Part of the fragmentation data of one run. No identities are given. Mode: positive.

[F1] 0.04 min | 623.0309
ions = [(204.975,14),(208.955,14),(259.957,15),(269.937,16),(331.956,14),(353.960,16),(393.965,43),(413.979,14),(415.978,26),(455.992,21),(477.990,13),(478.991,10),(540.004,100),(540.078,9),(541.001,14),(558.015,40),(560.002,15),(619.007,12),(623.033,76)]

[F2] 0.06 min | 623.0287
ions = [(211.082,14),(247.930,14),(267.943,15),(270.982,12),(272.863,13),(286.724,13),(290.933,9),(291.940,9),(315.222,8),(329.955,13),(331.950,10),(344.829,12),(353.965,11),(374.948,10),(379.126,14),(393.965,18),(411.978,9),(415.969,11),(416.974,14),(455.986,16),(457.501,12),(476.000,14),(477.986,43),(540.002,100),(541.015,15),(602.047,11),(621.307,12),(623.035,54)]

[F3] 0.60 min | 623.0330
ions = [(113.058,24),(125.993,26),(206.967,19),(293.206,23),(321.984,23),(328.055,19),(332.076,40),(351.955,15),(393.971,23),(395.971,35),(413.978,18),(415.974,28),(455.985,24),(457.973,19),(475.993,21),(477.995,39),(538.003,16),(540.004,79),(541.004,28),(558.014,32),(559.023,15),(623.031,100)]

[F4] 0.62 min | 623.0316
ions = [(96.999,13),(125.991,28),(129.102,11),(136.090,16),(174.043,14),(269.938,9),(287.945,10),(292.930,17),(322.057,16),(331.227,14),(331.958,17),(349.964,17),(351.971,17),(353.954,9),(384.166,13),(393.970,43),(413.973,18),(456.005,10),(457.999,14),(476.995,9),(477.988,49),(540.009,85),(541.006,15),(558.019,15),(623.030,100)]

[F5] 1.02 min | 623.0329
ions = [(112.050,18),(136.062,16),(180.167,15),(189.079,16),(200.984,16),(226.112,16),(226.974,17),(254.115,16),(269.932,17),(309.971,15),(325.145,18),(332.076,17),(351.959,26),(354.947,16),(373.001,15),(394.201,15),(415.977,16),(416.960,16),(457.985,21),(470.227,17),(475.994,16),(511.233,16),(523.262,15),(540.004,65),(558.019,41),(558.061,21),(584.528,18),(623.037,100)]

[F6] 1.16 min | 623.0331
ions = [(136.065,13),(167.999,12),(188.962,12),(222.973,12),(243.936,12),(245.931,14),(250.978,11),(269.997,11),(283.963,11),(290.931,13),(308.098,11),(324.174,14),(329.955,14),(331.958,17),(351.959,11),(393.968,31),(413.982,22),(457.977,16),(475.999,27),(477.993,44),(483.871,11),(484.799,11),(497.393,12),(540.008,82),(541.005,13),(558.015,29),(602.019,17),(623.027,100)]

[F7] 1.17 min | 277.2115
ions = [(86.974,13),(92.059,15),(93.031,16),(105.072,15),(105.978,15),(112.989,16),(118.941,16),(119.089,13),(121.029,14),(129.103,12),(134.094,12),(135.130,12),(138.069,8),(143.079,11),(145.016,17),(149.025,100),(149.126,11),(150.026,12),(151.087,9),(159.112,12),(164.983,10),(167.132,7),(179.088,14),(189.134,13),(190.128,13),(253.017,15),(274.138,14)]

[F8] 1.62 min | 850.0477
ions = [(149.041,9),(174.037,12),(212.073,12),(219.030,6),(263.139,12),(349.106,11),(370.138,8),(394.233,11),(451.881,9),(553.098,11),(558.211,7),(561.070,11),(571.795,7),(573.707,8),(583.015,7),(606.888,10),(629.005,15),(643.631,11),(693.986,11),(740.401,7),(760.670,8),(780.735,6),(808.003,100),(808.069,23),(808.702,6),(809.000,22),(809.990,11),(850.048,8)]

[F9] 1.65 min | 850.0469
ions = [(228.059,12),(300.066,10),(356.071,9),(383.033,8),(428.199,10),(428.989,6),(429.022,7),(466.560,11),(531.225,11),(543.918,7),(552.042,13),(583.015,10),(606.746,6),(624.760,7),(627.102,6),(627.988,8),(664.295,8),(664.654,7),(670.932,7),(759.990,11),(760.643,7),(763.480,9),(807.996,100),(808.160,16),(808.623,12),(809.002,27),(830.733,6),(831.437,8)]

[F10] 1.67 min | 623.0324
ions = [(107.030,17),(191.955,17),(270.945,16),(291.932,15),(310.009,14),(311.004,16),(331.956,33),(351.954,14),(353.293,15),(367.253,15),(391.337,19),(393.975,28),(411.024,16),(411.976,14),(413.985,17),(415.970,40),(433.973,16),(455.984,29),(470.049,15),(475.995,30),(477.991,36),(478.082,16),(503.592,15),(540.007,62),(541.014,17),(558.010,35),(620.167,19),(623.033,100)]

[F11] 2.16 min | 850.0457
ions = [(50.011,10),(175.120,13),(292.066,7),(301.055,8),(325.106,11),(415.931,6),(422.786,10),(495.878,10),(500.274,14),(591.276,8),(595.386,7),(598.757,9),(613.798,6),(658.233,7),(675.020,6),(676.048,8),(685.810,10),(693.976,12),(711.720,10),(766.883,7),(779.414,10),(788.943,13),(806.014,7),(808.005,100),(808.076,14),(808.997,11),(812.812,8),(832.607,8)]

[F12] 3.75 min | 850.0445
ions = [(129.102,14),(169.140,18),(239.154,18),(245.133,18),(250.305,19),(251.098,14),(272.157,13),(383.158,13),(392.207,13),(409.192,14),(424.079,14),(439.189,14),(444.211,14),(448.962,12),(469.049,14),(480.179,18),(527.215,12),(537.239,12),(555.068,13),(556.601,14),(574.336,13),(656.290,14),(735.907,14),(767.142,13),(798.188,14),(808.000,100),(809.010,26),(809.194,12)]

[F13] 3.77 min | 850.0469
ions = [(127.087,13),(132.989,10),(136.062,15),(188.124,10),(200.067,12),(205.086,13),(224.078,10),(229.117,11),(230.120,12),(286.047,12),(314.177,14),(355.137,10),(369.110,11),(391.723,12),(401.214,14),(428.214,11),(436.224,11),(461.247,11),(519.018,12),(530.245,10),(574.211,11),(682.410,15),(704.848,11),(764.386,11),(769.459,10),(808.002,100),(809.000,28),(809.347,11)]

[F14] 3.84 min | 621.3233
ions = [(86.097,26),(116.073,25),(120.080,69),(153.097,26),(172.110,28),(180.821,26),(182.103,26),(190.127,25),(226.914,26),(229.990,27),(239.099,25),(245.180,36),(257.157,27),(258.155,25),(271.315,27),(290.946,26),(302.140,26),(320.120,47),(387.199,25),(405.212,34),(407.213,37),(455.993,33),(475.993,30),(477.983,33),(539.024,29),(540.004,100),(558.023,44),(621.326,30)]

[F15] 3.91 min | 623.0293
ions = [(50.998,21),(101.987,25),(127.084,22),(129.101,41),(131.068,22),(199.067,22),(199.115,20),(202.079,20),(229.152,49),(245.121,33),(288.996,20),(305.181,20),(306.154,22),(309.948,26),(351.967,35),(353.954,27),(368.110,21),(383.236,28),(393.970,22),(415.965,25),(476.995,22),(477.988,70),(481.303,20),(490.258,21),(540.006,74),(541.019,24),(558.013,25),(623.031,100)]

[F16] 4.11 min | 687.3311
ions = [(87.054,10),(119.082,9),(141.103,9),(159.085,9),(184.145,10),(185.055,9),(201.072,10),(212.102,31),(213.105,8),(229.154,100),(230.159,10),(271.796,9),(277.138,8),(288.121,13),(300.149,9),(306.185,9),(326.174,17),(343.229,8),(353.252,9),(358.082,9),(426.095,9),(440.250,24),(441.245,11),(442.708,9),(467.703,9),(535.251,9),(546.717,9),(619.266,10)]

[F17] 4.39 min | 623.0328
ions = [(124.084,35),(125.995,27),(136.075,39),(137.080,24),(167.999,27),(183.140,25),(216.122,29),(231.106,24),(245.128,23),(275.905,23),(281.283,23),(298.117,27),(309.962,27),(311.187,25),(330.184,26),(330.985,27),(331.950,26),(332.958,25),(369.190,23),(393.966,29),(415.965,34),(455.984,23),(457.000,24),(477.986,39),(540.004,100),(540.994,32),(558.018,37),(623.029,77)]

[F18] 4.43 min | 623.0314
ions = [(77.950,32),(103.988,32),(135.002,36),(168.043,34),(177.106,36),(187.104,34),(202.139,45),(221.127,33),(227.004,32),(231.114,48),(231.152,36),(232.251,33),(249.126,64),(273.176,33),(279.170,33),(282.184,36),(312.924,35),(330.177,75),(351.967,40),(397.955,37),(413.974,37),(433.283,33),(477.985,53),(497.259,36),(540.008,100),(558.017,53),(619.716,36),(623.028,98)]

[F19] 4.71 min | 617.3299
ions = [(116.071,77),(117.071,73),(133.060,88),(164.926,81),(214.116,75),(241.125,71),(281.173,95),(293.182,70),(308.757,89),(311.284,78),(339.139,84),(350.165,100),(386.242,79),(398.277,88),(431.013,93),(439.252,74),(462.537,74),(470.363,92),(478.786,77),(480.288,73),(519.122,95),(525.336,71),(538.955,73),(554.867,95),(561.828,88),(567.283,81),(579.320,75),(581.044,81)]

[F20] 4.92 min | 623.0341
ions = [(110.069,20),(120.084,22),(129.103,22),(130.998,22),(184.964,21),(217.155,28),(225.112,21),(266.187,22),(266.922,23),(270.916,22),(272.137,31),(286.310,27),(288.936,24),(326.149,22),(327.083,24),(349.961,29),(350.954,38),(351.946,23),(397.167,21),(415.967,22),(455.986,37),(475.993,45),(477.990,30),(540.004,100),(541.007,44),(558.021,39),(621.396,23),(623.025,82)]

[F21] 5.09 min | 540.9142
ions = [(121.029,6),(153.000,39),(181.068,7),(182.073,6),(200.956,15),(201.957,5),(202.952,24),(210.067,56),(211.071,5),(226.061,6),(352.949,91),(353.951,14),(354.946,73),(355.947,14),(379.033,97),(380.035,27),(381.031,100),(382.033,19),(442.932,8),(444.923,9),(446.920,9),(538.915,26),(540.914,39)]

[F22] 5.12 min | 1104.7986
ions = [(159.100,7),(161.016,8),(211.096,9),(234.106,8),(246.186,9),(251.117,8),(394.190,8),(441.150,7),(444.383,8),(485.140,7),(509.978,8),(525.227,11),(542.899,12),(544.899,8),(545.937,9),(556.282,8),(560.898,37),(561.934,11),(562.893,100),(563.898,13),(564.890,31),(565.887,13),(572.233,12),(858.444,7),(867.085,9),(887.421,10),(904.444,7),(910.690,8)]

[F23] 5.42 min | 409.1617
ions = [(123.052,11),(137.096,9),(140.033,11),(150.901,8),(154.937,9),(157.100,10),(164.978,8),(179.026,8),(189.128,11),(197.095,8),(202.051,11),(211.102,8),(227.133,7),(242.894,8),(243.164,8),(254.210,7),(271.243,7),(285.181,8),(289.098,8),(299.185,9),(299.216,7),(302.143,9),(317.197,10),(319.059,8),(332.234,9),(344.121,9),(371.152,7),(409.161,100)]

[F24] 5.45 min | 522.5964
ions = [(106.070,14),(125.080,13),(135.001,11),(157.078,13),(160.047,13),(175.033,9),(182.069,10),(201.063,11),(202.113,14),(208.103,10),(215.118,9),(217.067,11),(232.221,9),(251.114,11),(259.089,11),(270.307,10),(271.328,17),(277.178,12),(296.164,12),(330.974,10),(344.176,11),(351.114,10),(372.199,11),(387.215,10),(409.174,11),(410.183,10),(489.335,10),(522.594,100)]

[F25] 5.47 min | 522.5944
ions = [(93.069,14),(102.089,11),(121.069,13),(124.037,12),(146.062,13),(160.044,16),(166.162,13),(173.071,11),(175.059,12),(179.112,12),(201.072,12),(209.016,12),(218.023,10),(233.155,10),(242.257,14),(268.311,14),(271.315,9),(289.088,10),(298.343,19),(299.144,11),(324.221,12),(331.937,12),(333.089,9),(384.338,10),(406.203,10),(411.194,10),(485.066,12),(522.595,100)]

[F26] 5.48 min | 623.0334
ions = [(69.081,17),(105.029,17),(144.003,16),(146.052,17),(158.902,17),(172.969,16),(191.019,17),(202.877,18),(213.898,17),(277.118,19),(292.005,19),(325.149,19),(331.956,16),(351.252,19),(352.942,34),(370.969,19),(385.172,16),(393.969,24),(413.991,23),(474.897,15),(475.994,19),(491.250,17),(493.994,20),(540.005,42),(558.015,19),(608.574,15),(620.950,16),(623.031,100)]

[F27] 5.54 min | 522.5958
ions = [(82.945,11),(129.102,13),(137.068,12),(157.085,13),(164.918,10),(166.029,17),(169.065,10),(177.985,12),(188.973,13),(226.034,12),(229.111,12),(229.219,14),(255.082,11),(262.134,14),(270.324,15),(280.281,10),(286.074,12),(286.932,11),(286.969,12),(297.143,14),(298.342,11),(314.816,14),(338.853,16),(339.066,11),(393.972,11),(411.097,11),(481.138,17),(522.594,100)]

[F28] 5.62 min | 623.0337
ions = [(142.948,14),(165.016,16),(168.014,12),(205.023,12),(211.104,12),(218.146,15),(235.238,13),(239.237,12),(331.959,14),(333.942,13),(336.950,14),(347.929,14),(352.212,19),(393.966,15),(409.159,37),(410.167,16),(413.986,22),(414.975,12),(425.123,12),(455.984,26),(475.997,28),(477.986,25),(521.289,12),(540.001,30),(564.290,14),(620.167,14),(621.416,100),(623.030,45)]

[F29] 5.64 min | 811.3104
ions = [(409.163,11),(425.135,100),(426.138,18),(427.138,8)]

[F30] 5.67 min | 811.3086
ions = [(409.166,14),(425.136,100),(426.138,19),(427.134,14)]

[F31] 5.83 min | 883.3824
ions = [(131.002,9),(160.137,8),(165.013,10),(221.775,10),(245.183,10),(257.112,10),(291.757,10),(297.136,10),(300.918,9),(323.184,9),(333.209,10),(339.051,11),(409.160,8),(444.190,8),(453.186,100),(454.202,17),(454.264,8),(455.199,11),(501.155,10),(505.284,9),(555.195,8),(589.093,9),(590.372,9),(616.910,9),(642.982,10),(720.449,9),(775.147,9),(843.992,8)]

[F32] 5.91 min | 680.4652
ions = [(149.100,67),(176.070,60),(211.151,87),(255.934,100),(258.130,61),(297.273,96),(298.124,84),(304.195,60),(311.312,64),(320.829,56),(351.871,79),(360.148,57),(381.118,80),(389.083,89),(401.301,57),(417.010,66),(437.188,63),(466.268,76),(472.768,56),(504.288,73),(517.126,61),(529.001,77),(549.467,63),(562.219,66),(571.381,81),(596.158,57),(597.948,66),(641.641,57)]

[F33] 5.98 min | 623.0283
ions = [(81.068,18),(120.084,13),(142.948,14),(156.078,14),(186.969,16),(233.176,15),(238.254,14),(247.930,17),(274.247,15),(274.925,16),(289.937,13),(343.214,13),(373.959,21),(393.971,17),(411.980,14),(415.967,23),(459.997,13),(476.001,24),(476.063,13),(477.988,44),(478.064,15),(537.152,14),(539.038,16),(540.008,100),(540.997,18),(555.321,13),(558.013,15),(623.028,52)]

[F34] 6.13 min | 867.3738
ions = [(415.207,5),(437.193,17),(438.189,7),(453.167,100),(454.172,40),(455.168,9)]

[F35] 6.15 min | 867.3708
ions = [(141.053,5),(155.066,6),(170.998,7),(175.033,6),(193.039,4),(220.005,5),(221.050,4),(228.098,5),(243.133,4),(245.059,6),(257.970,5),(278.208,7),(281.267,5),(287.936,5),(295.320,5),(390.818,5),(403.231,6),(413.276,5),(437.192,25),(438.194,17),(438.815,6),(453.168,100),(454.167,36),(455.172,14),(456.174,5),(457.387,5),(540.100,5),(603.065,6)]

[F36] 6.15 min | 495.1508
ions = [(84.079,21),(119.087,20),(121.104,18),(133.062,18),(134.887,18),(169.140,20),(173.181,21),(202.113,15),(235.931,15),(239.102,15),(240.256,16),(254.832,27),(256.876,18),(271.315,17),(282.017,19),(285.043,17),(303.115,21),(309.194,17),(320.683,19),(341.152,15),(366.236,17),(437.196,100),(438.198,35),(440.836,18),(455.302,19),(459.162,15),(492.559,23),(493.389,17)]

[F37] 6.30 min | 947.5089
ions = [(102.941,7),(113.031,12),(157.078,8),(167.978,8),(195.002,7),(237.117,7),(312.264,7),(335.217,9),(337.158,8),(339.904,8),(339.988,11),(434.014,9),(435.188,23),(438.204,8),(474.276,8),(481.072,9),(494.332,7),(496.238,100),(497.239,23),(498.248,7),(508.354,7),(573.336,9),(591.212,8),(593.414,7),(858.344,7),(911.091,7),(943.985,12),(945.014,8)]

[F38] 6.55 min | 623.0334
ions = [(107.966,15),(216.084,24),(227.933,21),(274.092,16),(283.264,21),(297.311,19),(350.307,17),(368.206,16),(413.988,17),(415.976,16),(421.300,17),(461.183,19),(490.307,15),(494.723,23),(505.016,24),(506.236,16),(516.056,17),(517.484,15),(519.190,19),(540.003,27),(543.283,23),(545.398,15),(556.216,17),(569.378,15),(601.747,17),(603.265,17),(621.472,17),(623.034,100)]

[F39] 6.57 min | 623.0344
ions = [(125.993,30),(149.982,21),(178.121,17),(208.966,14),(224.972,16),(234.221,14),(241.150,13),(247.933,14),(248.998,14),(289.247,16),(329.965,15),(331.954,25),(334.990,14),(341.229,14),(351.961,16),(353.009,16),(353.959,18),(374.234,16),(392.971,15),(419.218,18),(430.922,21),(470.187,17),(476.013,17),(539.999,71),(541.010,16),(558.013,45),(565.188,14),(623.036,100)]

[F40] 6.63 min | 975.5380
ions = [(142.030,11),(167.978,10),(196.933,10),(213.087,9),(311.197,9),(327.123,9),(351.181,9),(385.221,9),(388.711,9),(401.230,10),(404.318,8),(405.189,9),(405.225,14),(407.156,8),(414.259,9),(427.232,8),(449.198,12),(488.276,21),(490.263,8),(501.172,11),(504.243,10),(510.253,100),(511.260,23),(511.298,9),(625.251,10),(639.483,9),(779.358,9),(975.534,14)]

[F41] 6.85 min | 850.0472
ions = [(87.046,14),(166.934,10),(227.025,10),(237.142,11),(253.216,12),(286.989,10),(309.138,10),(370.337,12),(388.115,10),(409.269,12),(429.248,10),(446.371,13),(463.221,12),(519.330,10),(524.281,10),(579.545,13),(661.607,10),(662.615,10),(693.989,11),(721.692,14),(723.734,10),(739.060,12),(771.100,12),(792.599,12),(805.427,13),(808.000,100),(808.346,10),(809.007,22)]

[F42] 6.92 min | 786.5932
ions = [(107.084,10),(117.093,10),(125.000,10),(126.968,9),(140.970,9),(146.983,8),(149.010,10),(155.140,12),(172.854,11),(184.073,100),(185.080,8),(189.106,9),(201.105,13),(240.977,10),(248.124,9),(248.243,12),(293.103,11),(325.127,10),(327.173,9),(341.227,10),(475.217,8),(497.370,8),(502.285,9),(605.557,8),(640.267,9),(644.993,10),(768.171,8),(786.592,11)]

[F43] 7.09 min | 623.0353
ions = [(89.061,22),(95.082,21),(124.938,21),(133.088,21),(145.038,21),(197.120,20),(204.085,20),(224.060,22),(245.127,22),(248.974,22),(265.011,31),(267.273,20),(269.083,22),(283.017,59),(323.255,20),(341.303,26),(356.240,19),(361.017,19),(366.366,21),(393.977,20),(411.968,35),(413.975,32),(435.386,25),(465.230,26),(476.011,19),(540.005,66),(558.008,42),(623.032,100)]

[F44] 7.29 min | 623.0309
ions = [(103.007,29),(120.086,30),(184.073,34),(246.932,27),(269.944,26),(289.936,28),(289.955,34),(292.930,27),(308.935,30),(348.797,25),(351.002,29),(382.248,34),(457.149,26),(475.997,37),(477.995,27),(491.271,25),(495.985,30),(511.104,29),(512.994,26),(529.449,30),(540.004,74),(541.005,43),(543.472,31),(549.765,26),(558.046,32),(577.044,34),(589.338,28),(623.030,100)]

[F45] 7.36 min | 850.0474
ions = [(138.057,10),(184.076,20),(190.130,14),(202.139,16),(242.281,11),(287.178,10),(290.306,13),(294.272,12),(307.306,12),(311.298,10),(321.224,12),(334.128,11),(367.260,10),(389.205,13),(401.156,10),(459.242,11),(481.247,11),(517.501,14),(526.283,16),(555.996,10),(592.523,20),(625.376,12),(661.605,10),(794.601,13),(808.005,100),(808.487,11),(809.008,21),(813.593,13)]

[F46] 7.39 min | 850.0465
ions = [(97.026,11),(159.097,9),(168.009,12),(170.152,8),(172.123,10),(184.082,25),(185.077,11),(223.228,12),(264.275,10),(311.288,10),(316.164,8),(323.151,11),(348.185,10),(355.261,9),(368.713,9),(442.215,9),(471.226,8),(486.257,9),(574.536,9),(611.200,10),(615.207,11),(661.612,8),(662.625,9),(663.214,8),(755.563,9),(808.001,100),(808.996,26),(810.003,20)]

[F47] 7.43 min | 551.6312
ions = [(104.108,8),(117.093,9),(128.070,11),(135.023,8),(136.088,7),(137.054,8),(179.103,8),(184.072,7),(186.082,8),(186.948,8),(228.104,9),(239.278,9),(250.251,8),(281.947,8),(298.347,7),(299.354,9),(310.240,7),(311.260,7),(333.277,7),(379.180,8),(393.984,8),(430.781,8),(462.849,7),(473.317,8),(506.352,8),(548.596,8),(548.978,10),(551.631,100)]

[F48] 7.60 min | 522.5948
ions = [(83.088,8),(86.097,11),(134.082,9),(136.118,9),(157.050,8),(175.130,12),(184.071,9),(192.142,7),(217.122,8),(225.192,9),(237.126,11),(260.001,8),(269.197,7),(270.307,10),(298.351,7),(299.254,9),(310.016,10),(321.228,7),(403.235,9),(423.367,8),(424.300,7),(436.743,8),(447.291,10),(455.327,9),(490.976,10),(500.584,10),(520.585,9),(522.596,100)]

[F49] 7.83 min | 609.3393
ions = [(140.066,6),(177.124,4),(180.904,5),(184.076,9),(207.103,5),(233.076,5),(242.907,5),(258.251,4),(263.155,6),(264.298,4),(279.236,4),(283.294,5),(304.885,7),(313.276,4),(331.144,5),(352.371,4),(369.328,5),(425.405,5),(437.242,4),(450.661,4),(463.320,4),(467.363,4),(491.271,4),(545.049,5),(549.425,5),(561.319,4),(606.697,4),(609.339,100)]

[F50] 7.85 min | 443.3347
ions = [(85.084,11),(95.080,9),(112.082,9),(125.002,12),(137.136,10),(140.070,10),(149.027,12),(163.025,7),(182.093,13),(188.069,9),(203.055,8),(229.069,11),(233.073,13),(283.266,10),(284.271,10),(285.274,9),(303.991,12),(306.303,8),(311.204,8),(340.314,10),(341.335,9),(350.053,12),(360.303,8),(383.111,9),(397.313,10),(405.193,8),(441.412,10),(443.333,100)]

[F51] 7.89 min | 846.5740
ions = [(87.044,15),(182.061,11),(184.073,100),(185.074,13),(203.128,15),(215.068,17),(239.092,10),(241.107,10),(296.191,14),(319.236,10),(321.255,12),(339.175,10),(339.292,11),(387.129,10),(540.419,11),(575.422,11),(630.087,10),(657.473,12),(692.987,13),(703.629,10),(718.199,11),(733.311,10),(781.612,11),(783.603,10),(807.995,64),(808.117,11),(808.996,21),(828.362,10)]

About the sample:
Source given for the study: Homo sapiens
Mass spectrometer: maXis
Preparation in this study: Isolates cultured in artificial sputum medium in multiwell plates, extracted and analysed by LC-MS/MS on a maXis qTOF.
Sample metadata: material: culture; medium: artificial sputum medium
Title: CF Strains ASM Media
Repository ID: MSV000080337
